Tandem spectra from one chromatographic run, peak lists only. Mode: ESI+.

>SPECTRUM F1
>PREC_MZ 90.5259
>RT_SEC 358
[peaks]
75.2826  49
86.5170  680
88.0215  1000
90.5235  437
$$$$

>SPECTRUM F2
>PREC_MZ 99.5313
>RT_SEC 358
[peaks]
82.0130  600
83.3636  71
91.1792  400
97.5420  1000
$$$$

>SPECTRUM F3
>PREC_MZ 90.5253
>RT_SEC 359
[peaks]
79.0170  1000
88.0213  673
90.5235  555
$$$$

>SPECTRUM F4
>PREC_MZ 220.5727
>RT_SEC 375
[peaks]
91.0597  188
93.0685  79
105.0344  1000
106.0349  168
108.9084  129
109.1056  115
111.1167  97
112.9877  105
142.0888  83
147.9908  87
160.9907  692
161.9939  84
163.0753  217
179.0029  317
180.0027  112
187.1190  97
197.0111  506
209.0652  945
210.0785  128
215.0226  312
216.0260  107
218.0712  290
$$$$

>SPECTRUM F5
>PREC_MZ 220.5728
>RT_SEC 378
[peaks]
97.1047  264
105.0329  870
106.0394  199
123.1211  202
132.9734  209
157.0526  250
160.9888  226
163.0820  175
179.0001  425
182.9757  164
191.9858  247
197.0097  866
197.0361  260
199.0607  192
200.1225  182
202.9704  168
204.1107  185
205.0918  185
209.0623  1000
212.9966  253
215.0199  462
218.0682  654
$$$$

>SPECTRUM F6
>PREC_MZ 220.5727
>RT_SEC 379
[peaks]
97.1026  167
105.0334  1000
106.0351  141
112.0806  131
137.1251  159
150.1144  149
160.9907  154
163.0729  146
177.1172  139
179.0040  563
188.1237  185
188.9754  211
193.0228  139
195.0694  149
197.0094  460
209.0671  581
209.0943  185
210.0815  195
210.1420  177
215.0245  427
215.2510  152
218.0738  339
$$$$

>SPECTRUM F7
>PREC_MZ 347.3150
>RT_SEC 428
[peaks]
113.1313  281
124.1204  291
127.1446  248
133.0836  495
151.0977  1000
158.9996  219
161.0519  238
165.1270  272
172.1310  301
173.1184  354
174.0484  248
186.1060  228
229.1612  252
230.1374  243
233.0723  350
254.1281  219
255.1623  291
288.1522  223
303.1863  243
314.2015  233
318.2054  301
333.3023  243
$$$$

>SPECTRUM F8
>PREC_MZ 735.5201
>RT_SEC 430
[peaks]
111.1146  29
117.0646  31
133.0853  29
157.0875  37
177.1201  30
209.2267  29
247.1624  38
364.2293  43
391.3096  33
418.0875  49
466.2306  32
520.6967  32
615.4438  54
616.4434  38
681.4623  30
732.4589  43
732.5675  66
733.4337  53
733.4866  43
733.5234  49
733.9636  43
735.5214  1000
$$$$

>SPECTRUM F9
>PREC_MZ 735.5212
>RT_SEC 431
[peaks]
169.0849  39
177.1141  33
259.1028  33
276.1635  40
277.2350  36
291.1196  33
337.1072  36
338.1098  50
340.2621  34
383.3278  36
391.2823  34
401.3153  33
445.2691  33
495.3265  36
615.4504  33
673.4572  39
714.5436  49
732.4928  67
733.4381  46
733.4897  75
733.5785  37
735.5222  1000
$$$$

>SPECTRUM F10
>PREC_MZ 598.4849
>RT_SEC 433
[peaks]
89.0591  121
133.0882  153
139.1183  112
171.1230  101
177.1132  231
221.1354  125
281.1383  92
283.1534  125
299.2915  91
300.1267  89
341.2896  100
343.3258  124
365.1404  98
366.1366  202
369.3013  139
393.7952  88
460.3551  89
561.3384  101
581.4587  221
582.4652  127
596.0138  97
598.4880  1000
$$$$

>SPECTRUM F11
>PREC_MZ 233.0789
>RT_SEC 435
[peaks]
130.0914  52
141.1520  10
152.0110  74
153.0693  58
158.0810  41
164.9917  107
172.0981  168
173.0976  53
173.1342  77
174.1298  32
176.8769  28
179.1050  64
190.1337  10
193.0038  36
193.1088  70
207.0528  14
224.1835  6
230.8378  45
233.0793  1000
$$$$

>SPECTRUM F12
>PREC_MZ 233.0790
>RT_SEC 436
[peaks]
87.0430  57
119.9214  11
131.9712  57
136.0448  73
172.0978  224
172.7968  30
174.0589  64
176.9879  51
179.1022  45
190.1089  70
191.0971  55
203.1122  78
204.1335  49
215.1318  41
216.1829  62
221.1100  73
229.0740  48
231.2094  51
233.0795  1000
$$$$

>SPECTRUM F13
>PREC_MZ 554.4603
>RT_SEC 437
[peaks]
99.1218  151
131.0728  166
133.0867  983
149.1055  142
173.1289  142
177.1112  206
186.1223  187
215.1376  156
221.1504  184
261.1116  156
273.1907  149
297.1412  149
325.1993  144
327.2066  392
337.1125  144
343.3333  151
534.3549  161
537.4351  478
538.4431  229
552.4038  151
552.8264  161
554.4618  1000
$$$$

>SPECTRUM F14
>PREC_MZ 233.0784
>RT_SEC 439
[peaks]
87.0451  109
92.0298  94
130.0889  88
150.0975  103
158.0857  31
162.1082  85
172.0979  143
173.1014  79
189.0056  52
201.1080  76
209.9606  76
233.0788  1000
$$$$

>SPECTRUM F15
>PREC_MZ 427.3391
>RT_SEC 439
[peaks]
146.9982  29
171.1229  32
177.1226  29
183.1719  30
188.1020  28
197.1326  30
211.1608  30
252.2392  34
254.1056  30
263.2377  29
265.1638  29
281.2181  29
309.3829  31
329.6913  35
337.2903  30
358.2022  29
384.3440  33
391.3320  29
404.2957  38
411.3646  148
425.3515  37
427.3404  1000
$$$$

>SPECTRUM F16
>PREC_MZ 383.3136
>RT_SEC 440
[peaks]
97.1008  81
125.1353  85
126.1665  92
127.1466  88
151.1444  78
241.1142  97
274.1814  88
295.2865  76
296.1686  94
323.1827  100
323.2757  81
324.3955  94
339.3679  101
342.2932  82
344.6949  107
349.2674  104
360.4298  86
363.4482  75
366.3829  88
381.3010  104
381.3928  111
383.3129  1000
$$$$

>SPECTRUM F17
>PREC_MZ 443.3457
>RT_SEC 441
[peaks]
111.0434  122
111.1126  144
161.1337  138
169.1237  136
171.1110  134
181.1248  144
193.1557  124
197.1133  132
201.1630  148
203.1830  152
206.1496  138
271.1807  130
275.1633  122
303.2417  120
363.2852  126
364.3319  146
384.2898  136
394.7705  132
409.3326  126
425.3328  157
441.3168  258
443.3398  1000
$$$$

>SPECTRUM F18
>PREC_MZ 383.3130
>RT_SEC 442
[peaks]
115.0747  70
121.1021  92
123.1123  83
125.0902  66
177.1245  108
179.1022  66
188.1539  69
189.1643  80
223.1010  88
230.1252  76
233.2240  92
255.1495  76
257.1542  70
260.1182  69
270.2385  85
299.2573  107
303.2070  92
317.1953  78
330.8730  79
343.2722  67
366.3693  96
383.3126  1000
$$$$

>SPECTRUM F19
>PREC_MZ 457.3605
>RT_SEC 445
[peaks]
185.1280  111
187.1514  193
189.1615  104
197.1257  126
201.1301  88
205.1604  121
215.1417  88
215.1746  94
233.2018  99
244.2143  117
271.1552  117
285.1931  86
297.2220  121
421.3478  586
422.3529  211
437.3363  161
438.3311  104
439.3550  784
440.3632  150
441.3624  226
455.3498  820
457.3598  1000
$$$$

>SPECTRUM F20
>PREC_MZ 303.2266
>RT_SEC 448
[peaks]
89.0228  1000
93.0531  528
143.0907  736
145.0823  833
146.0910  722
164.1168  736
201.1471  722
203.1859  500
205.1289  486
219.1660  597
259.2437  653
268.2323  625
269.2296  597
273.1717  847
281.6921  639
287.2383  569
294.1671  972
299.1942  958
301.1576  639
301.2880  611
303.2293  500
$$$$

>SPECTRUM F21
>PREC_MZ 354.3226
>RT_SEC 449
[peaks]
81.0705  386
83.0879  319
97.0440  290
98.1065  502
111.1189  551
121.0999  416
152.0477  290
153.0840  295
198.1894  319
229.2003  338
252.1333  304
253.2382  314
263.2444  304
265.2482  411
314.1962  300
314.3038  285
331.3008  338
332.3023  343
335.2235  285
337.3243  396
338.3364  300
354.3189  1000
$$$$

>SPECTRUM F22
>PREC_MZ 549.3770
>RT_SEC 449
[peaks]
113.1315  85
119.0824  111
123.0859  75
124.0473  84
146.0886  77
152.1090  80
177.1667  85
185.1227  75
252.1352  92
253.1496  75
291.2722  88
337.1046  106
338.1113  195
339.1042  81
369.3049  81
384.2430  91
485.2717  82
532.4412  78
546.4048  181
547.3612  100
547.4121  89
549.3766  1000
$$$$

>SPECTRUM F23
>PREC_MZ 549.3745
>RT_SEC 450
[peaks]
114.0893  86
144.0794  104
186.1331  92
221.2075  95
226.1523  84
231.1662  100
235.0981  93
257.1925  109
259.1123  87
313.1081  87
327.1730  103
336.1997  87
337.1038  213
338.1074  154
345.1572  87
379.7936  92
421.2161  138
509.3762  100
546.4069  93
547.3661  124
547.3972  201
549.3771  1000
$$$$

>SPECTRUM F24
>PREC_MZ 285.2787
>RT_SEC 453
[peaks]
85.0695  123
85.1013  233
89.0616  114
103.0732  114
111.0799  125
122.0622  106
131.0909  153
135.1233  177
135.1464  114
139.0761  103
139.1101  131
153.1331  106
157.0750  136
159.1413  127
187.1733  123
199.0803  125
201.1824  125
209.0513  106
217.1016  106
225.2278  194
241.0925  108
285.2787  1000
$$$$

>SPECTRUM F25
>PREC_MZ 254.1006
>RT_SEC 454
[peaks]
81.0722  200
87.0411  196
109.1034  207
112.0744  207
126.1396  149
129.0931  240
157.9958  135
163.0860  171
170.9279  160
171.0033  149
172.0947  1000
173.0979  156
186.1167  171
194.0767  247
210.0154  247
211.0568  193
219.2085  400
231.0943  262
237.2184  149
239.1505  215
242.0813  233
254.0968  789
$$$$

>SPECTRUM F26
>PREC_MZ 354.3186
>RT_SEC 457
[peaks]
99.0590  152
103.0592  150
141.0575  142
144.0914  137
153.1062  150
153.1259  177
185.1255  132
185.1471  130
198.1642  142
211.2477  140
268.2617  147
283.2459  125
292.1145  147
304.1495  152
313.2103  137
313.2933  314
313.3300  135
331.3045  1000
332.3079  316
333.3044  132
338.3409  135
354.3173  532
$$$$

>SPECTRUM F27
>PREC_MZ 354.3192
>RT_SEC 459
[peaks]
97.1028  180
111.1190  155
129.1001  161
139.1608  142
149.1010  158
165.0531  173
171.0478  152
216.0954  177
220.2330  173
249.2143  183
255.2261  139
270.1898  167
277.1724  149
294.1639  146
295.2766  146
299.2770  142
331.3065  1000
332.3063  161
332.3507  158
334.2781  155
349.3181  142
354.3201  960
$$$$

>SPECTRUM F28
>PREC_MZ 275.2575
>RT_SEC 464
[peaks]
83.0878  279
89.0578  243
97.1046  460
119.0823  257
121.0987  221
126.0838  226
145.1217  239
149.0932  239
163.1477  257
175.1016  239
192.0821  190
193.0947  248
195.1668  208
203.0836  168
205.1743  234
214.1383  296
235.1956  168
257.2465  1000
257.2975  257
258.2493  367
259.1634  252
275.2540  690
$$$$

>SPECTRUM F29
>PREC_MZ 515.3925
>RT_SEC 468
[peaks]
89.0579  82
95.0876  50
97.1017  45
99.0422  51
103.0794  48
107.0820  43
118.0002  43
142.0581  45
155.1054  54
228.0611  44
239.2373  110
257.2484  68
258.2547  80
274.2738  47
310.1918  44
345.2351  47
361.7108  47
415.9159  53
419.3714  47
468.3888  44
513.3622  50
515.3911  1000
$$$$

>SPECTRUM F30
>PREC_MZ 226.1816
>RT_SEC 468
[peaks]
86.0793  453
92.0605  290
94.0663  290
95.0831  321
107.0841  558
109.1086  626
121.1020  300
131.0876  379
141.0150  363
141.1095  295
149.0959  311
149.1288  337
151.1470  326
163.1482  290
173.1351  568
181.1597  295
185.1148  326
190.1584  284
192.1473  374
209.1558  490
211.1713  337
226.1779  1000
$$$$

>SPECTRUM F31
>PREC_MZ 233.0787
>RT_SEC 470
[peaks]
107.9685  81
116.0365  92
121.1000  50
158.0860  81
172.0948  255
173.1085  80
189.1426  78
190.1200  12
204.1109  50
213.9816  36
217.1399  59
233.0798  1000
$$$$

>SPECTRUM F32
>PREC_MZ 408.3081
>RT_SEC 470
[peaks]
94.0300  422
105.0324  445
133.0890  555
163.1530  656
189.1672  539
209.1234  477
212.1243  453
220.1739  422
221.1773  1000
223.0923  586
251.1754  492
266.1657  742
269.1678  625
287.1812  422
317.2345  461
348.3582  477
350.3406  430
358.3156  555
359.3325  438
361.3289  430
386.2764  469
406.3298  938
$$$$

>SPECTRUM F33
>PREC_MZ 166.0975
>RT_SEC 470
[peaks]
97.0656  127
120.0826  87
124.0898  578
125.0725  203
125.0903  182
141.8947  149
148.0900  132
149.0983  134
166.0995  1000
$$$$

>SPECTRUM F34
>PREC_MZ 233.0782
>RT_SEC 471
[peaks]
87.0467  244
99.1212  142
137.0251  96
144.0984  32
156.8807  104
158.0859  86
163.0919  82
172.0954  357
173.0974  96
175.0543  90
176.1635  114
192.0959  94
193.0975  74
200.0746  78
218.1193  42
233.0796  1000
$$$$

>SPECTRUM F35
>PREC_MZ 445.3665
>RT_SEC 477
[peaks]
91.0558  204
109.0972  185
111.1140  227
123.0793  185
135.1187  275
155.1795  185
161.1350  188
173.0935  204
184.9873  233
204.1248  224
228.1569  227
288.2127  236
303.2264  390
304.2298  297
381.3557  316
394.2055  211
409.3463  284
415.8017  217
425.3363  188
427.3553  613
443.3305  422
445.3602  1000
$$$$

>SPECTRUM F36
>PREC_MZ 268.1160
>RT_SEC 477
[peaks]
85.1043  241
87.0475  330
90.9117  235
101.0562  318
113.0595  318
130.0549  406
172.0933  624
177.1279  300
182.0623  224
186.0814  300
186.1119  288
186.1376  418
189.9964  229
214.0714  282
223.1366  276
229.2161  388
233.1814  276
238.1717  376
239.8068  318
249.1534  388
266.2624  235
268.1150  1000
$$$$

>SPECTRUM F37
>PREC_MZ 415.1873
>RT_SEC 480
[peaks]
95.0932  274
123.1233  205
125.1390  231
133.1017  241
134.1014  222
143.0834  182
147.1164  189
172.1131  277
213.1655  241
227.1369  179
229.9351  179
230.1342  215
231.1850  179
255.2256  218
261.2608  274
301.1425  238
395.3679  840
396.3662  355
413.3175  300
413.3246  222
413.3758  1000
415.1870  518
$$$$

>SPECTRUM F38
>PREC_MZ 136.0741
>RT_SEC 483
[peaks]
112.0491  1000
119.0367  727
136.0767  753
$$$$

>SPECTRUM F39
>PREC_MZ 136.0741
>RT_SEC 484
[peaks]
82.0671  380
94.0646  261
117.9611  437
127.1600  35
136.0709  1000
$$$$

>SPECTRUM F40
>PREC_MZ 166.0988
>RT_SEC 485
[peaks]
95.0642  245
124.0873  782
125.0689  218
125.0883  208
138.9823  133
149.0786  122
164.0658  187
166.1004  1000
$$$$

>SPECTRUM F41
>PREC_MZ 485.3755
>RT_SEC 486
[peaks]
81.0668  47
83.0787  49
85.0658  55
111.1187  47
119.0844  47
121.0648  59
157.1223  49
172.0968  56
191.1793  51
209.1518  51
217.1278  52
254.0977  111
286.8405  58
292.1276  54
293.1770  52
305.2596  49
312.7632  49
338.1049  49
351.3119  55
482.9046  52
483.3400  65
485.3809  1000
$$$$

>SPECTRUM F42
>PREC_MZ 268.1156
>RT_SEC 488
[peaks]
87.0411  274
88.0456  228
95.0797  205
101.0606  237
165.1319  215
168.0599  201
172.0986  927
175.1121  306
181.1674  283
186.1135  991
187.1185  315
191.1024  279
191.1244  260
193.1279  205
229.2122  210
249.1542  260
252.1508  183
253.1209  265
256.3194  265
264.9954  205
266.1651  233
268.1157  1000
$$$$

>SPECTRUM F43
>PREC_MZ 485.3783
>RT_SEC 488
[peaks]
93.0722  101
134.0692  111
171.1281  122
193.1223  105
224.0820  101
233.1996  170
235.1956  113
254.0981  214
275.2455  105
296.2368  109
313.1431  103
330.2584  130
344.2489  137
429.4032  99
437.7491  126
442.3661  132
466.3781  120
471.3487  120
481.5556  118
482.2801  124
483.3593  284
485.3779  1000
$$$$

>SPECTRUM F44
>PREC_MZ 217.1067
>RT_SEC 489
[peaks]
85.0401  233
152.9560  19
158.0800  286
158.0982  248
161.1325  168
170.0556  73
173.0816  42
176.1027  187
191.0969  202
198.1052  397
217.1050  1000
$$$$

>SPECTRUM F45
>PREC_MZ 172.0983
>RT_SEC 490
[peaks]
87.0410  338
109.1013  539
125.0967  461
129.0908  238
137.0972  123
172.0944  1000
$$$$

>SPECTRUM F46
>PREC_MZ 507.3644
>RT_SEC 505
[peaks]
91.0540  107
133.0883  171
179.0755  128
250.1728  105
254.0963  123
255.1718  119
261.1117  146
261.1517  107
276.1634  128
284.1700  134
311.2077  117
361.2870  109
373.2118  181
448.3284  105
467.3359  105
470.1842  109
481.3857  103
484.3872  103
495.0476  103
504.3942  152
505.3489  146
507.3631  1000
$$$$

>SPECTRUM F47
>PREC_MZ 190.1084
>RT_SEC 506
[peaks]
84.0402  461
87.0436  1000
88.0736  487
89.0785  287
130.0843  817
131.0909  887
136.0981  487
173.1000  469
174.0981  130
175.0201  313
$$$$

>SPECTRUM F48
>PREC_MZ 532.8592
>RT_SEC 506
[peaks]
85.0981  190
90.0634  145
111.1188  138
133.0873  278
139.1089  140
144.0889  149
210.1249  147
225.1160  131
298.3108  127
352.2182  158
358.2577  122
373.2813  210
377.2096  124
395.7255  147
469.8867  140
521.3762  249
522.3720  127
525.2916  136
529.8698  127
530.3930  147
530.9452  127
532.8549  1000
$$$$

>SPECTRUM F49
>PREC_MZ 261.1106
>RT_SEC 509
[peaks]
99.9664  7
139.9122  79
151.1078  15
172.0945  141
183.0887  74
186.1201  79
186.2200  31
200.1254  25
202.0962  52
204.1051  74
204.1279  70
213.1534  31
218.9218  66
225.1579  49
227.1731  55
234.0721  71
242.7409  7
243.1592  78
261.1110  1000
$$$$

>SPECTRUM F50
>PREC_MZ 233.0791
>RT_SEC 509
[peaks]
80.9453  56
87.0430  67
107.0820  37
149.0982  33
171.0919  49
172.0528  31
172.0954  114
172.1311  68
174.0772  41
174.0956  100
175.0834  52
191.1109  48
204.1193  47
204.2386  26
208.9164  38
215.1201  50
216.0952  26
216.1157  44
217.1398  35
218.8012  34
225.9073  39
233.0802  1000
$$$$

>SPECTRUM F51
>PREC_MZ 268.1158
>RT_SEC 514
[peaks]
81.0758  135
84.8935  143
95.0855  121
101.0593  337
123.1189  108
129.0931  175
155.0482  151
172.0972  671
181.1968  119
186.1147  857
187.1149  202
194.2041  143
196.1652  124
201.1080  124
208.0919  129
211.2272  113
222.1250  113
226.2539  140
238.0980  108
238.1502  121
249.1415  140
268.1169  1000
$$$$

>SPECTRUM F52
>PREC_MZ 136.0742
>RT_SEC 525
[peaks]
92.0489  339
95.0623  290
96.0827  371
119.0628  290
136.0773  1000
$$$$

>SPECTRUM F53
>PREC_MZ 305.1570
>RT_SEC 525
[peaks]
107.0716  130
113.0574  128
121.0627  82
152.0869  128
180.0586  94
183.1720  102
184.8847  125
207.1613  158
213.0923  117
237.0195  153
243.1281  110
259.1219  92
261.1292  148
266.1263  133
286.2686  97
288.1386  102
289.2741  120
293.9146  97
294.1771  122
303.1135  133
303.1391  99
305.1571  1000
$$$$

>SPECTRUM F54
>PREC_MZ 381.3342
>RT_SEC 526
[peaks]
97.0636  90
109.0994  87
123.0418  75
133.1111  113
138.0278  70
158.0835  105
172.0972  68
183.2152  90
209.1206  79
239.9857  148
255.2355  81
268.1147  125
271.2037  94
301.2095  111
338.3414  85
343.2173  76
346.3034  91
353.1446  72
363.2513  72
379.2127  82
379.3761  84
381.3360  1000
$$$$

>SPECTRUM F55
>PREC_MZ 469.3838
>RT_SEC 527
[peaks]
104.0160  74
124.0893  46
153.1184  37
161.1351  52
172.0996  53
184.8874  41
214.1821  44
226.9543  36
228.1329  38
259.1155  52
261.1099  123
321.2554  48
338.1053  47
341.1096  47
356.1471  44
377.3217  44
384.0675  36
386.1354  42
422.2321  36
427.2983  58
467.3737  93
469.3855  1000
$$$$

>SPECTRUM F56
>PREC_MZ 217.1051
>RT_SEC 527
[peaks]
80.9452  117
90.9743  93
135.0956  100
141.8779  27
144.1008  142
148.9865  125
158.0820  237
162.1310  86
175.1043  98
198.1193  59
199.0944  95
200.1084  161
217.1060  1000
$$$$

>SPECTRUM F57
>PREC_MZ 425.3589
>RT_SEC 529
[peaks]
126.1151  111
132.1105  126
141.1235  95
161.0947  93
162.9777  91
177.1651  95
183.0752  122
211.1031  98
213.1649  96
225.1011  95
239.1239  96
260.2433  106
264.9341  134
270.1012  109
273.2340  108
306.2820  93
329.2729  104
363.8955  130
364.3090  117
423.3768  95
423.4191  113
425.3603  1000
$$$$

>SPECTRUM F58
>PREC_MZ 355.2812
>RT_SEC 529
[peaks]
113.0638  218
124.0384  134
155.0706  154
164.9073  169
184.8874  119
216.1448  160
217.0841  140
217.1104  113
223.8113  299
226.9573  154
242.9297  142
268.2094  125
269.1610  169
269.2262  128
289.1587  201
295.1259  128
299.1665  174
317.1599  140
337.3051  119
353.1966  163
353.3566  404
355.2828  1000
$$$$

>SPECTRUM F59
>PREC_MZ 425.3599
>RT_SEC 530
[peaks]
90.9723  141
121.1041  157
128.1505  165
135.1130  144
168.1398  168
184.8710  138
189.1695  136
194.0489  133
203.1827  176
238.2973  149
255.0699  144
269.2292  138
283.2421  157
307.1522  149
348.1477  144
357.0478  146
365.1401  152
365.3339  178
367.1963  170
399.3615  149
423.3531  173
425.3575  1000
$$$$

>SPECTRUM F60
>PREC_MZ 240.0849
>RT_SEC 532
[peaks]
87.0485  316
105.0362  199
117.0881  342
154.1212  240
155.0556  158
158.0859  224
159.9862  291
163.0699  311
163.1146  214
172.0949  1000
172.1230  357
195.0889  281
199.1223  102
211.0856  199
224.1920  209
226.1311  291
238.2912  92
240.0873  653
$$$$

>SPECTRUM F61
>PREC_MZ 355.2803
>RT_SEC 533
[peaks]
90.9800  222
99.0461  182
107.0675  172
157.1323  229
158.0883  199
167.1026  131
172.0970  125
185.8917  215
190.1280  165
213.1039  162
218.0870  128
293.1652  168
295.2796  205
296.1822  172
310.8361  141
311.9061  162
313.1679  151
331.2022  138
337.2394  138
353.3532  633
353.4059  151
355.2825  1000
$$$$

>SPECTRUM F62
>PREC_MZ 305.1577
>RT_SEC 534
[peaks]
80.9506  141
107.0675  109
113.0617  102
136.0703  146
143.1026  143
146.0958  107
171.0164  78
194.0907  153
220.0646  107
228.0729  97
238.0798  136
244.1460  58
251.7943  49
263.1250  90
279.1184  112
280.8450  80
287.2045  104
289.2635  90
293.3354  126
303.1493  124
305.1566  1000
$$$$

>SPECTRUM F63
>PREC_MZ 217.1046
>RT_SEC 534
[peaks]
101.0586  102
128.0876  148
144.0937  96
158.0822  130
160.1071  82
173.1079  73
177.0883  87
177.1095  166
178.0660  100
189.0959  109
190.0239  11
199.1870  148
200.1140  64
217.1048  1000
$$$$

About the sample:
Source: Homo sapiens
MS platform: maXis (Bruker Daltonics maXis series)
Preparation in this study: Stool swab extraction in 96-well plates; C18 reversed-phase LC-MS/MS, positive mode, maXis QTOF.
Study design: Human stool samples were profiled to compare high and low biomass swab and extraction approaches by LC-MS/MS. Runs include a dilution series of a stool sample and plate-based swab extractions.
This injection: material: human stool
Title: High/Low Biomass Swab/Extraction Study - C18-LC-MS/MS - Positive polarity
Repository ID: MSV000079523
